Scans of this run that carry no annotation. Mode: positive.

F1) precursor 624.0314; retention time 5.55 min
STRONG: 622.0287
WEAK: 475.9917 477.9873 540.0043 558.0152

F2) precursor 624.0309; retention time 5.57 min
STRONG: 622.0286
WEAK: 477.9881 540.0039 558.0136

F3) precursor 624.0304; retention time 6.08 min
STRONG: 622.0287
WEAK: 393.9699 477.9887 540.0042 558.0146

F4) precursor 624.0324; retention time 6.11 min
STRONG: 622.0285
WEAK: 393.9698 475.9917 477.9880 540.0049 558.0143

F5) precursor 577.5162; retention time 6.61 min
STRONG: 301.1392
WEAK: 95.0840 109.1026 140.0705 231.1414 236.2005 240.2440 248.9135 297.2390 299.1967 301.2032 323.2049 323.2620 327.2305 339.2074 348.1691 351.2394 365.2303 451.9422 531.3928 575.3923 577.5159

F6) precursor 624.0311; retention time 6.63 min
STRONG: 622.0284
WEAK: 477.9875 540.0042 558.0133

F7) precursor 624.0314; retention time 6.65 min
STRONG: 622.0284
WEAK: 477.9882 540.0043 558.0145

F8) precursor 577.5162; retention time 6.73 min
STRONG: 297.2397 301.1406 575.4028 577.5180
MEDIUM: 93.0693 109.0997 113.9429 121.0611 140.0916 199.0946 239.2335 239.9914 247.2090 265.2645 285.1516 298.2435 321.2424 325.2055 327.2301 329.2398 364.0688 506.2708

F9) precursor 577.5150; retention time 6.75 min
STRONG: 575.4066
MEDIUM: 149.0190 173.1006 184.0780 188.8441 226.0055 280.1524 301.1377 302.1453 309.1805 321.1852 321.2403 325.2197 328.2318 370.0589 387.1685 403.2346 519.1652 533.3507 574.0454 575.4655 577.5222

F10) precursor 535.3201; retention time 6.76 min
STRONG: 535.3246
WEAK: 139.0325 162.0910 183.0519 184.1023 209.0491 210.1196 214.1146 239.2374 251.2394 253.1015 261.1110 293.1962 327.2265 339.2510 341.2016 349.2341 429.0900 439.3079 462.4139 491.1387 532.3500

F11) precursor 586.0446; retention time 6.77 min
STRONG: 558.0115
MEDIUM: 116.0638 136.0417 171.0434 201.1274 248.9761 305.2378 316.2632 321.2408 331.9597 351.9622 352.9420 455.9832 496.0049 560.0117 586.0454
WEAK: 206.0309 245.1021 252.0656 275.0390 307.2124 309.0127

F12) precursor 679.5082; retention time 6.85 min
STRONG: 351.2487
MEDIUM: 352.2521
WEAK: 305.2416 349.2689 353.2570

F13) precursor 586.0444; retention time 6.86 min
STRONG: 558.0109
MEDIUM: 393.9655 475.9927 559.0127 586.0428
WEAK: 126.9731 143.8620 163.0718 200.0351 207.0107 213.1065 239.1144 245.9252 251.1322 283.2617 288.3087 311.2705 351.9572 359.0530 372.9514 494.0153 558.1409

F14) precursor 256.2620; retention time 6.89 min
STRONG: 256.2619
WEAK: 96.0847 102.0916 103.0575 107.0835 116.1030 120.0779 124.9986 135.1147 144.1435 145.1020 149.0991 149.1388 158.1547 159.0835 161.0980 195.1095 197.1248 200.2094 237.2186 254.1917 254.2160

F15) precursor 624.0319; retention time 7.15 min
STRONG: 622.0286
WEAK: 475.9912 477.9874 540.0052 558.0146

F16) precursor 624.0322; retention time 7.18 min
STRONG: 622.0289
WEAK: 477.9891 540.0048 558.0151

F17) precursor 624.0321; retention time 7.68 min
STRONG: 622.0289
WEAK: 393.9694 477.9878 540.0048 558.0150

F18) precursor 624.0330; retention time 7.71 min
STRONG: 622.0291
WEAK: 393.9707 475.9923 477.9888 540.0049 558.0164 624.0310

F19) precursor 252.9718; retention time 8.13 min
STRONG: 115.9625 117.9607
MEDIUM: 208.8797
WEAK: 97.9535 113.9632 116.9670 119.9565 125.9584 126.9710 129.1099 155.8882 155.9775 165.9631 170.9655 184.8583 193.9729 205.0109 211.1508 211.9440 216.8721 238.9854 249.9620

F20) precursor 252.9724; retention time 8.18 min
STRONG: 115.9617
MEDIUM: 117.9584
WEAK: 97.9880 98.9624 104.1055 110.0410 113.9365 115.9953 131.9737 133.9722 135.9630 149.9377 150.0643 154.9490 162.9984 168.9158 169.0580 176.1160 193.8954 213.1444 213.9402 240.1361

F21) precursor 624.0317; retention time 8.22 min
STRONG: 622.0289
WEAK: 393.9697 455.9848 477.9875 540.0045 558.0142

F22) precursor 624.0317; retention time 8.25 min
STRONG: 622.0288
WEAK: 393.9696 477.9873 540.0043 558.0145

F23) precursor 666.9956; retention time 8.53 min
STRONG: 622.0275
WEAK: 110.0752 140.0846 183.1246 186.1063 229.1121 245.1116 249.8960 320.6690 323.1619 345.1787 372.9440 414.2376 438.3546 455.9934 477.9849 494.0727 540.0002 545.1489 602.0328 622.1818 623.0215

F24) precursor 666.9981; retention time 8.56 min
STRONG: 622.0250
MEDIUM: 324.9296 477.9844 540.0244 602.0154 623.0272
WEAK: 113.1042 120.0811 130.0852 136.0780 183.1516 217.1211 230.1151 277.0107 317.1443 381.2040 385.9495 403.1790 461.9228 499.9088 514.5742 659.9674

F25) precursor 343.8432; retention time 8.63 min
STRONG: 110.0702
MEDIUM: 129.1026 130.1055 147.1101 152.0896 153.1111 167.1148 175.0983 181.1034 188.0310 197.0942 211.1495 217.1287 235.8492 240.1326 244.1628 285.1065 292.1591 319.0451 331.2227 336.0661 341.1847

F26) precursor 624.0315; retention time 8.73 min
STRONG: 622.0289
WEAK: 477.9878 540.0049 558.0148

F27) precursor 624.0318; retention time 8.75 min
STRONG: 622.0284
WEAK: 477.9886 540.0037 558.0148

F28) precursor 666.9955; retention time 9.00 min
STRONG: 622.0266
MEDIUM: 623.0358
WEAK: 268.0852 298.9972 303.1602 318.8136 320.8185 333.9415 337.1822 359.2943 413.9827 434.5134 455.9781 475.9952 477.9737 520.1555 540.0082 541.0103 602.0237 622.1177 624.0923 665.0340

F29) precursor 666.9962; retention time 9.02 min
STRONG: 622.0269
MEDIUM: 623.0263
WEAK: 50.9159 160.9946 301.0629 304.2408 379.2000 390.2292 394.7579 398.9672 400.7996 411.9669 413.9785 436.2013 455.9827 468.7660 520.0443 540.0023 558.0164 596.3121 602.0190 624.0269

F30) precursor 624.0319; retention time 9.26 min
STRONG: 622.0286
WEAK: 393.9692 477.9875 540.0045 558.0139

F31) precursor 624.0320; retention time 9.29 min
STRONG: 622.0286
WEAK: 393.9695 477.9869 540.0045 558.0146

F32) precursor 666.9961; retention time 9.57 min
STRONG: 622.0266
MEDIUM: 397.2420 533.1902 539.9944 602.0165 623.0298
WEAK: 127.9898 173.0981 227.1306 234.7941 266.1224 281.1414 328.2018 350.1449 353.9490 368.1458 412.9318 414.7271 441.1765 480.5580 493.7015 587.7951

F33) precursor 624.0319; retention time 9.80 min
STRONG: 622.0288
WEAK: 477.9886 540.0042 558.0153

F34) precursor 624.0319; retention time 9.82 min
STRONG: 622.0286
WEAK: 393.9688 477.9878 540.0045 558.0145

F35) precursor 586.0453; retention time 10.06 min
STRONG: 558.0157
MEDIUM: 475.9843 586.0446
WEAK: 107.9079 164.9309 198.1338 229.1513 292.1220 331.2049 332.0230 335.2143 341.2203 371.9583 376.0369 385.2549 413.9793 418.1591 448.9471 455.9748 459.9940 462.1837 493.9934

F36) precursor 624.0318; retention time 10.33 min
STRONG: 622.0287
WEAK: 393.9690 477.9877 540.0057 558.0140

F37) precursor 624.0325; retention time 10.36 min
STRONG: 622.0286
WEAK: 393.9687 455.9866 475.9914 477.9872 540.0043 558.0154

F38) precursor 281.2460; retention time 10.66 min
STRONG: 149.0224
MEDIUM: 150.0257
WEAK: 95.0844 97.0684 107.0857 109.0985 111.0768 121.0300 122.1022 123.1156 135.0815 139.0749 147.1157 151.0278 153.1257 157.0918 180.0872 182.0719 183.0871 183.8733 186.1037 251.1421

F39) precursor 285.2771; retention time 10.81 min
STRONG: 108.0854 109.0994 121.1004 133.0983 143.0836 145.1035 147.1140 163.1103 171.1164 173.0979 173.1323 183.1193 189.1254 201.1620 213.1685 215.1407 229.1597 243.1727 283.2035
MEDIUM: 117.0680 149.0934 268.1761

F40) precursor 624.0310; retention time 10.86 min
STRONG: 622.0286
WEAK: 393.9685 477.9879 540.0049 558.0139

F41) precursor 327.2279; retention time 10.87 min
STRONG: 327.2281
MEDIUM: 325.2128
WEAK: 93.0693 107.0855 111.1223 121.1026 135.1206 145.1060 149.0215 161.0602 189.0956 226.0773 227.1121 230.8755 249.2553 262.1012 263.2320 285.2705 288.2448 309.2083 312.1796 325.2591

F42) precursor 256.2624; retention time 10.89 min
STRONG: 256.2625
WEAK: 97.0693 102.0900 109.1004 122.0911 131.0618 133.0926 135.1113 139.1098 143.0906 144.9704 151.1449 156.1041 166.0732 167.0789 176.1080 197.0969 199.1057 215.1746 215.2184 226.1340 254.1866

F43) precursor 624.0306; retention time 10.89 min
STRONG: 622.0281
WEAK: 477.9879 540.0042 558.0139

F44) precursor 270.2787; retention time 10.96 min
STRONG: 258.1971 270.2780
MEDIUM: 95.0856 117.0789 121.0616 121.1026 145.0968 149.0967 163.1116 169.1021 173.1316 177.1647 188.1193 189.1858 194.1058 199.1069 211.1409 215.1422 215.1922 229.0879 229.2129 255.2049

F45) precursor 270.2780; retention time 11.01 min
STRONG: 258.1979 270.2769
MEDIUM: 111.0803 119.0876 133.0996 145.1007 147.1167 149.0939 159.1150 171.1192 173.0943 175.1455 188.1170 189.1650 201.1618 255.2106
WEAK: 102.0893 107.0851 108.0938 161.0628 213.1255 227.1875

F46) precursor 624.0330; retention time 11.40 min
STRONG: 622.0289
WEAK: 393.9706 475.9931 477.9885 540.0052 558.0150

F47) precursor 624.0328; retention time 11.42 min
STRONG: 622.0289
WEAK: 393.9711 455.9842 475.9933 477.9889 540.0053 558.0164

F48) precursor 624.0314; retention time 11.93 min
STRONG: 622.0288
WEAK: 393.9699 455.9872 475.9928 477.9879 540.0059 558.0149

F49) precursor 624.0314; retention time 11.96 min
STRONG: 622.0289
WEAK: 393.9695 475.9913 477.9877 540.0046 558.0153

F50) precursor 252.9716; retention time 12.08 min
STRONG: 115.9632 117.9598
MEDIUM: 119.9540 133.9718
WEAK: 96.9676 98.9606 105.0692 107.0816 110.0703 114.9572 116.9694 125.9580 132.9736 135.9649 136.0767 178.0206 179.9272 185.9791 187.0188 188.8810 193.0303 240.9873

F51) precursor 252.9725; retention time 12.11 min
STRONG: 115.9624
MEDIUM: 117.9589
WEAK: 97.9525 98.0590 99.9491 110.0682 116.9702 119.9551 125.9577 128.9633 133.9717 135.9692 159.0060 169.0271 170.9527 190.8776 203.1229 207.8728 208.8771 212.9009 229.9532 231.9462

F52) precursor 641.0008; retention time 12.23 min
STRONG: 602.0204
MEDIUM: 116.0767 133.0629 217.1182 227.0978 233.1464 254.9236 288.9879 304.8898 345.1530 360.1239 403.1472 438.9709 452.6990 458.8777 467.2270 497.4099 510.3446 540.0074 562.0042 582.0028 632.3277

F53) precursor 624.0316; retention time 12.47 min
STRONG: 622.0290
WEAK: 477.9881 540.0046 558.0153

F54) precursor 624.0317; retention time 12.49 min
STRONG: 622.0289
WEAK: 393.9691 477.9879 540.0038 558.0142

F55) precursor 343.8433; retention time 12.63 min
STRONG: 110.0712
MEDIUM: 109.0766 130.0843 147.1100 173.0144 175.0984 195.0750 226.1500 231.1254 240.1270 319.0476 341.1828
WEAK: 120.0836 129.0999 133.8827 139.0969 149.9465 217.1302 244.1636 276.0422 313.1825 323.1678

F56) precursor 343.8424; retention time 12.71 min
STRONG: 110.0708
MEDIUM: 93.0449 125.0786 129.1006 130.0806 131.0163 147.1183 151.0887 187.9530 205.9659 217.1318 240.1293 244.1637 266.1592 272.8775 275.1643 276.1808 301.1389 319.0534 321.0463 339.1620 341.1806

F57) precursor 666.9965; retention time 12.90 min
STRONG: 622.0265
MEDIUM: 623.0317
WEAK: 197.1305 294.1228 327.0109 350.9413 351.9660 373.9656 394.6987 406.1993 475.9813 476.0153 477.9828 496.0229 506.7090 510.8158 514.7363 538.8044 540.0029 602.0168 619.1558 624.0336

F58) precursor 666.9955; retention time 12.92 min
STRONG: 622.0249
MEDIUM: 540.0109 623.0288
WEAK: 149.0239 206.9307 207.9814 234.0272 241.1196 243.9427 268.9156 357.1986 370.1963 415.0468 415.9747 429.7408 455.9997 459.1881 477.9887 510.1065 514.8354 593.8101 624.0258

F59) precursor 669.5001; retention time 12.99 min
STRONG: 622.0264
MEDIUM: 623.0294
WEAK: 125.9873 245.9432 290.9238 293.0262 331.9540 357.6949 378.9834 391.8174 432.9529 455.9854 460.9424 475.9895 482.9185 514.8628 538.5002 540.0045 582.0117 602.0160 622.1203 624.0353

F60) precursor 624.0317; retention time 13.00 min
STRONG: 622.0288
WEAK: 477.9882 540.0048 558.0143

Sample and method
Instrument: maXis
Sample: run type: blank
Project: Cave Bacteria Metabolic Profiling
Accession: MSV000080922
